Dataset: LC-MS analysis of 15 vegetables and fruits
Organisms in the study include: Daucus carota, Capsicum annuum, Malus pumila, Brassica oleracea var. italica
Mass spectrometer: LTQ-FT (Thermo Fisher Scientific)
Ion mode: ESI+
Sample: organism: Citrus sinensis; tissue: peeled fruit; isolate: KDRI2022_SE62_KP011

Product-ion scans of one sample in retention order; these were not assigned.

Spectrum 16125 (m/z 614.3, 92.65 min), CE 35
m/z	I
291.3	18
307.3	22
419.3	20
420.7	21
497.3	20
547.2	19
554.3	18
568.4	22
570.7	22
572.4	32
578.9	19
584.9	18
596.3	100
597.1	72

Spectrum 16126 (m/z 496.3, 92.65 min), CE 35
m/z	I
184.0	33
478.4	100
479.4	4

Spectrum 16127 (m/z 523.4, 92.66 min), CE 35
m/z	I
184.0	43
185.1	9
504.9	19
505.5	100

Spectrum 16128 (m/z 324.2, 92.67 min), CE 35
m/z	I
212.0	4
268.1	100

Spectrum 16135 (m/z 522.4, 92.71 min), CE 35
m/z	I
184.0	50
185.0	10
435.3	2
463.4	2
465.3	2
504.4	36
505.5	100

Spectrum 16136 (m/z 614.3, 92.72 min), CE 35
m/z	I
267.1	22
307.4	28
319.4	21
389.1	22
441.4	22
475.6	23
564.6	28
568.4	31
572.8	48
573.5	25
577.5	36
578.2	40
595.5	23
596.5	100

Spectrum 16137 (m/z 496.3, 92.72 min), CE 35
m/z	I
184.1	28
316.4	2
438.4	2
478.4	100
479.4	4

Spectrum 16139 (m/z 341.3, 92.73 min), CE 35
m/z	I
121.0	5
135.0	4
142.9	4
159.0	5
169.0	4
173.0	8
183.1	3
245.3	3
247.3	6
283.2	4
295.3	4
299.2	4
305.4	5
323.2	100

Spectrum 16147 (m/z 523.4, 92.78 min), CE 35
m/z	I
184.1	38
185.1	7
504.4	33
505.4	100

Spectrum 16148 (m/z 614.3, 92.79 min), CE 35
m/z	I
306.6	15
307.5	30
308.6	13
333.5	13
384.3	17
536.9	17
547.2	25
555.9	18
565.0	15
567.5	15
568.3	19
595.5	52
596.5	100
597.4	36

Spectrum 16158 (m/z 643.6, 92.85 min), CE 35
m/z	I
335.3	71
336.4	27
367.3	30
495.3	33
511.0	27
513.7	25
523.4	25
569.2	55
583.6	26
597.1	33
608.0	46
625.6	100
626.4	26
643.6	35

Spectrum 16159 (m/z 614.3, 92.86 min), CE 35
m/z	I
238.4	15
251.3	14
316.9	20
322.9	20
361.0	13
374.0	24
381.3	13
554.2	15
567.9	19
568.6	25
573.2	14
578.1	23
579.1	16
596.4	100

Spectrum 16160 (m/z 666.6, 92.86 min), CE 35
m/z	I
287.0	19
311.2	20
375.4	12
423.4	14
427.5	12
461.4	15
503.0	15
509.5	14
547.2	13
563.5	18
607.5	13
633.8	15
649.4	100
650.7	15

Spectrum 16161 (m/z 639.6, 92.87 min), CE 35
m/z	I
369.3	10
371.4	23
387.2	34
388.7	15
389.4	64
406.9	64
430.3	9
491.3	14
565.4	14
603.4	9
611.5	32
617.6	8
621.5	100
622.3	25

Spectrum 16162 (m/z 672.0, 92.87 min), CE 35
m/z	I
256.2	13
308.4	13
409.3	13
417.3	14
451.4	14
555.6	12
611.5	26
625.6	20
627.6	21
635.3	17
637.3	12
653.4	100
654.5	29
655.3	20

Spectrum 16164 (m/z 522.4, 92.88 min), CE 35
m/z	I
184.0	32
504.4	100

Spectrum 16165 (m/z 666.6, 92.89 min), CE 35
m/z	I
337.3	44
378.6	59
410.7	44
413.1	42
431.0	41
523.3	45
553.3	38
617.5	37
620.6	89
630.0	54
642.3	56
648.0	85
648.7	100
649.5	45

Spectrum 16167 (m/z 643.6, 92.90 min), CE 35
m/z	I
197.1	23
281.3	19
308.4	20
335.5	69
365.2	18
391.3	19
445.0	17
481.1	28
485.4	30
499.3	21
583.3	20
585.7	24
625.3	100
626.1	33

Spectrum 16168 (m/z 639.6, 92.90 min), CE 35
m/z	I
205.1	14
311.1	12
369.2	45
371.2	35
387.1	25
389.5	85
406.6	32
443.4	15
507.3	12
551.5	13
593.3	14
607.5	24
611.6	34
621.4	100

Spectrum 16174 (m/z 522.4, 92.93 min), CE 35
m/z	I
184.0	30
504.4	100

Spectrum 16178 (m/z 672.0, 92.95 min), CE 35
m/z	I
400.9	13
417.1	20
467.1	14
473.0	21
567.6	22
601.3	12
612.0	17
613.2	33
625.2	18
626.5	13
649.7	12
653.5	100
654.6	44
655.3	30

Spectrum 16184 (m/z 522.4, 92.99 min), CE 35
m/z	I
184.1	36
504.4	100

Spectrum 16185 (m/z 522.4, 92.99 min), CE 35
m/z	I
184.0	20
185.0	8
185.9	3
482.7	2
504.5	4
505.4	21
506.4	100

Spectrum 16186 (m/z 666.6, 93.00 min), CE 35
m/z	I
255.4	26
343.4	25
351.1	25
440.2	25
517.0	43
536.6	28
566.8	24
592.4	48
606.6	31
609.8	28
620.6	51
648.1	97
648.8	100
649.5	28

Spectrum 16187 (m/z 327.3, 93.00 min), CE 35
m/z	I
110.9	2
129.0	2
129.8	4
156.0	3
213.7	4
214.3	3
228.2	3
249.1	3
250.2	7
282.2	7
292.3	4
310.2	100

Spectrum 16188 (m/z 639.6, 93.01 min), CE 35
m/z	I
219.1	8
311.4	8
369.3	10
371.3	17
387.3	24
389.3	58
406.7	24
429.3	8
493.3	8
579.3	8
603.4	9
607.2	8
611.7	22
621.4	100

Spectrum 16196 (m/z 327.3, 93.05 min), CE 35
m/z	I
110.9	3
129.1	2
143.0	2
144.1	2
213.1	3
214.1	5
228.1	4
249.1	2
250.2	8
282.3	7
292.2	2
310.2	100

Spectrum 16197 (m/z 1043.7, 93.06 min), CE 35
m/z	I
504.5	43
522.4	100
536.4	10
625.4	14
984.6	7
1025.3	3

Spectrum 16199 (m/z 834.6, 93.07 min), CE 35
m/z	I
339.4	9
419.4	23
478.4	3
496.5	100
574.3	2
816.7	6

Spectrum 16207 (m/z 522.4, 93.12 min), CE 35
m/z	I
184.0	35
185.0	7
504.4	24
505.4	100
